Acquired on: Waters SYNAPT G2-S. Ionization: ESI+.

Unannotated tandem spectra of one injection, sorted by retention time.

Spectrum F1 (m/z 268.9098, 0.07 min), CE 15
{98.965, 24}
{113.965, 30}
{132.900, 24}
{136.931, 48}
{140.869, 23}
{143.087, 35}
{165.912, 32}
{167.916, 24}
{171.921, 23}
{173.098, 51}
{179.813, 42}
{191.920, 42}
{192.866, 38}
{210.882, 100}

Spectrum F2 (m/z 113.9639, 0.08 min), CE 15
{90.452, 3}
{90.784, 100}
{90.822, 3}
{96.962, 9}
{103.975, 6}

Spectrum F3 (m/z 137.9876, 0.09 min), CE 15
{96.079, 45}
{96.960, 100}
{98.962, 33}

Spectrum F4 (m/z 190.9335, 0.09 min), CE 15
{85.946, 100}
{107.051, 82}
{129.869, 64}
{159.117, 64}

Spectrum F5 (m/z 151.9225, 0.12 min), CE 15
{78.706, 72}
{92.267, 38}
{112.220, 100}
{115.053, 88}
{124.854, 36}
{149.039, 86}

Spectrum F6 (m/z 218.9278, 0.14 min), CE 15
{72.937, 96}
{101.390, 58}
{133.065, 58}
{148.632, 71}
{151.924, 100}
{195.632, 71}

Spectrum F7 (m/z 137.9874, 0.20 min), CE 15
{55.936, 100}
{57.655, 29}
{95.559, 50}
{98.959, 29}
{126.017, 34}

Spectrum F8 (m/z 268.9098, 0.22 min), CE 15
{121.103, 25}
{131.875, 22}
{150.917, 100}
{166.918, 22}
{173.869, 33}
{185.818, 48}
{194.005, 25}
{211.896, 43}
{213.943, 46}
{216.019, 64}
{222.882, 42}
{225.982, 25}
{229.893, 30}
{244.940, 60}

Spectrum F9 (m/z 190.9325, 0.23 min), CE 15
{97.991, 69}
{111.968, 54}
{116.933, 67}
{135.044, 100}

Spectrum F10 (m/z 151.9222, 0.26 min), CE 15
{68.944, 64}
{72.940, 23}
{133.991, 100}
{146.131, 57}

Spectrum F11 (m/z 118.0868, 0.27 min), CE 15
{59.074, 80}
{81.805, 100}

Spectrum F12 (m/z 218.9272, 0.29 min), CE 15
{109.968, 39}
{115.055, 74}
{116.911, 33}
{123.024, 35}
{130.900, 61}
{132.903, 61}
{143.070, 70}
{143.075, 61}
{148.912, 100}
{149.910, 35}
{150.917, 57}
{151.919, 48}
{156.043, 74}
{204.076, 48}

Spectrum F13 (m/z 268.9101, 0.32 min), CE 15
{91.055, 46}
{132.905, 39}
{150.916, 36}
{179.072, 46}
{185.923, 44}
{192.875, 41}
{198.926, 56}
{207.869, 69}
{212.869, 100}
{228.885, 44}
{236.081, 46}
{245.204, 38}
{245.238, 80}
{252.249, 75}

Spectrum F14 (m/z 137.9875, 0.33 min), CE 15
{55.932, 77}
{96.960, 100}
{115.004, 82}

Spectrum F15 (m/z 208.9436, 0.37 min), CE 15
{70.067, 18}
{123.836, 10}
{132.904, 100}
{133.902, 43}
{138.967, 18}
{148.891, 8}
{149.058, 14}
{149.908, 62}
{150.073, 15}
{150.915, 10}
{167.919, 9}
{186.936, 10}

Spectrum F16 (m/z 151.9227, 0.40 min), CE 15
{88.386, 81}
{140.615, 100}

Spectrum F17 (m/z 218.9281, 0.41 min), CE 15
{118.920, 100}
{120.954, 30}
{128.065, 40}
{132.903, 34}
{133.912, 94}
{134.924, 36}
{144.918, 30}
{149.905, 42}
{179.912, 51}
{179.925, 28}
{202.077, 26}
{216.083, 34}

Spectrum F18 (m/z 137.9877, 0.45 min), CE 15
{96.960, 98}
{98.963, 100}
{114.319, 68}

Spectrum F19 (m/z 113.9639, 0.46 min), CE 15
{66.653, 100}

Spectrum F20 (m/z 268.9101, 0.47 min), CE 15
{96.937, 88}
{129.071, 83}
{132.902, 60}
{133.914, 96}
{140.874, 42}
{166.931, 46}
{167.168, 44}
{167.916, 58}
{174.104, 50}
{187.893, 100}
{192.872, 94}
{198.932, 48}
{212.874, 44}
{252.096, 48}

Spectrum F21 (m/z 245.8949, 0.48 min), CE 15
{98.975, 59}
{130.907, 51}
{132.903, 56}
{148.926, 24}
{149.904, 38}
{149.911, 100}
{150.913, 43}
{150.918, 46}
{152.909, 28}
{167.901, 37}
{167.918, 37}
{184.859, 32}
{190.929, 67}
{209.940, 46}

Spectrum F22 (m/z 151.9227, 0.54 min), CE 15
{74.373, 100}
{112.042, 58}
{135.941, 58}

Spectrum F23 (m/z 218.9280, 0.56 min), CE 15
{110.095, 61}
{116.953, 39}
{117.056, 88}
{118.919, 100}
{132.906, 96}
{144.077, 49}
{144.099, 65}
{148.909, 80}
{151.924, 39}
{164.047, 30}
{189.065, 29}

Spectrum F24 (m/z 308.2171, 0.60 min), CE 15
{84.081, 7}
{129.137, 9}
{130.990, 8}
{192.871, 10}
{207.877, 6}
{209.874, 100}
{210.872, 8}
{210.884, 12}
{216.124, 6}
{227.883, 29}
{250.903, 29}
{251.898, 9}
{268.914, 9}
{279.111, 8}

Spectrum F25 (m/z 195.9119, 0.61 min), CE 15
{77.036, 24}
{84.082, 13}
{85.075, 18}
{109.960, 26}
{111.093, 18}
{111.958, 15}
{112.923, 13}
{118.920, 14}
{129.104, 100}
{138.918, 18}
{151.098, 11}
{157.079, 17}

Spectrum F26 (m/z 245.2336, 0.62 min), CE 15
{84.960, 88}
{98.097, 50}
{109.994, 50}
{110.070, 45}
{112.113, 52}
{112.901, 45}
{135.022, 57}
{156.062, 74}
{164.893, 48}
{167.027, 43}
{168.094, 54}
{170.086, 64}
{204.169, 100}
{216.124, 45}

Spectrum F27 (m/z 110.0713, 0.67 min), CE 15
{88.101, 100}

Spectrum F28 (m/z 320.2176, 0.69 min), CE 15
{84.079, 43}
{124.038, 34}
{124.950, 41}
{130.091, 100}
{148.097, 34}
{179.944, 85}
{181.057, 72}
{182.085, 89}
{208.018, 62}
{234.974, 77}
{248.011, 33}
{257.137, 74}
{263.063, 34}
{276.125, 59}

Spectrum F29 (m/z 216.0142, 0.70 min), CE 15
{56.050, 100}
{98.060, 43}
{99.045, 33}
{106.063, 51}
{112.040, 69}
{112.076, 57}
{124.076, 82}
{140.069, 33}
{143.060, 71}
{147.089, 51}
{156.065, 39}
{159.087, 43}
{177.927, 33}
{202.075, 73}

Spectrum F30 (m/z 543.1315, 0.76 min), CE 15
{146.978, 3}
{169.986, 3}
{183.073, 3}
{201.932, 12}
{203.933, 4}
{278.083, 4}
{295.148, 3}
{309.096, 3}
{365.103, 52}
{366.108, 6}
{386.913, 6}
{422.191, 6}
{506.700, 3}
{543.130, 100}

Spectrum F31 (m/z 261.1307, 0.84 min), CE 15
{54.034, 62}
{98.060, 66}
{98.976, 66}
{112.087, 70}
{113.961, 60}
{143.003, 91}
{148.057, 79}
{148.959, 68}
{163.967, 100}
{163.970, 97}
{164.997, 75}
{180.960, 85}
{199.953, 73}
{244.119, 79}

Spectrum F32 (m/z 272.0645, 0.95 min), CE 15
{102.013, 64}
{110.012, 68}
{110.975, 98}
{113.940, 92}
{115.955, 83}
{127.981, 89}
{128.094, 74}
{132.904, 75}
{136.931, 83}
{144.980, 66}
{156.866, 74}
{157.965, 100}
{164.986, 100}
{201.007, 62}

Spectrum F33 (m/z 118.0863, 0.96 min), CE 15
{102.089, 48}
{103.054, 60}
{118.087, 100}

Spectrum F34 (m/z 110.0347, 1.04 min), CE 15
{82.048, 100}

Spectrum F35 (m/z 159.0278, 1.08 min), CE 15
{120.038, 100}

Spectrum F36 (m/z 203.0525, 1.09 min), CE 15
{53.897, 58}
{55.935, 58}
{83.059, 81}
{84.044, 88}
{84.960, 58}
{113.940, 58}
{145.894, 65}
{164.972, 62}
{164.986, 100}
{169.004, 73}
{197.185, 81}

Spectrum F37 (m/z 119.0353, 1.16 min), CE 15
{91.995, 100}
{119.034, 59}

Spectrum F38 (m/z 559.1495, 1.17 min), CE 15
{98.980, 12}
{117.954, 10}
{137.046, 14}
{159.027, 100}
{161.034, 19}
{176.064, 9}
{198.967, 17}
{205.019, 16}
{205.029, 16}
{235.008, 9}
{291.068, 14}
{306.088, 10}
{336.065, 12}
{368.045, 15}

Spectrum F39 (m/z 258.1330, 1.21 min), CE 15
{111.062, 87}
{114.978, 74}
{130.907, 90}
{156.866, 72}
{172.863, 100}
{174.988, 81}
{174.991, 95}
{176.954, 100}
{179.117, 82}
{181.060, 77}
{189.006, 72}
{200.918, 69}
{210.111, 87}
{233.916, 100}

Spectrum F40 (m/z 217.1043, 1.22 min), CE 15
{81.950, 29}
{126.022, 40}
{128.066, 98}
{133.948, 67}
{136.990, 37}
{143.860, 42}
{148.939, 31}
{148.991, 37}
{150.977, 33}
{165.058, 67}
{204.081, 56}
{215.236, 100}
{217.104, 84}
{217.108, 29}

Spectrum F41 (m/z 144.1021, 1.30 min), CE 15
{84.082, 25}
{121.078, 17}
{144.102, 100}

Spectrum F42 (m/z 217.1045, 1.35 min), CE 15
{96.089, 45}
{96.960, 52}
{109.079, 65}
{120.081, 47}
{126.947, 46}
{130.910, 43}
{132.905, 54}
{135.073, 53}
{136.930, 39}
{143.073, 45}
{157.044, 41}
{188.064, 61}
{214.832, 100}
{217.108, 69}

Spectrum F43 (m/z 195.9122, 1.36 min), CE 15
{97.073, 47}
{100.952, 59}
{113.961, 31}
{113.964, 100}
{136.934, 56}
{136.989, 37}
{138.964, 71}
{174.969, 37}
{182.075, 42}

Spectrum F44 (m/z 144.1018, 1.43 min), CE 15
{89.038, 29}
{115.053, 29}
{144.103, 100}

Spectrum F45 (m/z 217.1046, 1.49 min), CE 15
{86.061, 27}
{91.051, 48}
{99.954, 23}
{115.054, 39}
{116.952, 47}
{117.060, 23}
{118.921, 100}
{132.904, 45}
{138.964, 42}
{142.065, 33}
{157.066, 25}
{185.862, 26}
{200.062, 38}
{217.106, 44}

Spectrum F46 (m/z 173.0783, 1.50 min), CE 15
{71.931, 44}
{80.944, 71}
{85.944, 43}
{97.970, 56}
{100.934, 41}
{104.049, 68}
{134.969, 100}
{135.928, 44}
{156.966, 74}

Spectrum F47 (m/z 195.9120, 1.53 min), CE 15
{51.005, 100}
{99.124, 44}
{108.052, 76}
{111.014, 91}
{128.989, 58}
{144.864, 44}
{160.998, 62}

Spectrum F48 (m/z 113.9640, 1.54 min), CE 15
{98.097, 62}
{102.053, 100}

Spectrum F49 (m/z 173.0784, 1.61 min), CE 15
{55.927, 48}
{100.931, 100}
{105.070, 64}
{130.964, 77}
{138.948, 55}
{173.078, 71}

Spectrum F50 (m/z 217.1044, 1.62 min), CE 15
{112.969, 40}
{119.070, 33}
{132.904, 32}
{157.077, 45}
{159.933, 55}
{160.084, 23}
{163.017, 49}
{190.931, 25}
{198.799, 45}
{205.157, 35}
{217.107, 100}

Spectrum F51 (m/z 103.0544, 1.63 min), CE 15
{95.049, 90}
{103.055, 100}

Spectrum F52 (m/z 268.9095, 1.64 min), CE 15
{98.089, 71}
{99.098, 35}
{126.948, 46}
{136.990, 100}
{146.047, 40}
{148.073, 77}
{151.912, 33}
{151.926, 48}
{155.860, 46}
{164.068, 58}
{169.977, 46}
{198.930, 40}
{203.900, 48}
{225.086, 69}

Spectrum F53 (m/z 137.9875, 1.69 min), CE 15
{77.038, 100}
{96.078, 84}
{96.961, 47}
{98.963, 44}
{116.969, 71}
{119.035, 44}

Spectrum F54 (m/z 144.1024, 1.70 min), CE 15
{77.009, 47}
{95.049, 38}
{103.054, 43}
{117.059, 49}
{120.045, 42}
{129.054, 30}
{133.088, 28}
{144.104, 100}

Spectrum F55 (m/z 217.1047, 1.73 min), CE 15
{107.051, 16}
{107.084, 19}
{128.051, 11}
{134.920, 12}
{157.113, 18}
{190.953, 22}
{198.995, 10}
{217.103, 100}

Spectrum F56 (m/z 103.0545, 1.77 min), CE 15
{77.040, 94}
{86.181, 27}
{103.055, 100}

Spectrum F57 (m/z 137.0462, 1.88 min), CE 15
{96.962, 78}
{98.060, 100}
{119.034, 78}
{137.044, 65}

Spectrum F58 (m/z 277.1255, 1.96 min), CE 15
{95.051, 11}
{98.059, 10}
{100.992, 46}
{114.995, 9}
{145.017, 47}
{151.921, 10}
{156.888, 19}
{167.079, 12}
{195.913, 14}
{201.045, 48}
{238.088, 9}
{259.116, 100}
{260.119, 29}
{277.122, 22}

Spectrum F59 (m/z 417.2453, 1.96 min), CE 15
{93.072, 46}
{110.075, 53}
{151.991, 51}
{164.109, 58}
{166.943, 49}
{170.061, 54}
{231.024, 54}
{232.036, 62}
{252.134, 57}
{271.839, 52}
{288.202, 70}
{338.202, 100}
{360.771, 46}
{417.250, 49}

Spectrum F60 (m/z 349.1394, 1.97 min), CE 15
{114.000, 10}
{119.995, 17}
{125.016, 7}
{126.023, 7}
{126.027, 7}
{170.205, 8}
{185.097, 100}
{186.101, 16}
{195.076, 9}
{214.083, 7}
{219.887, 9}
{225.036, 9}
{246.030, 7}
{246.150, 7}
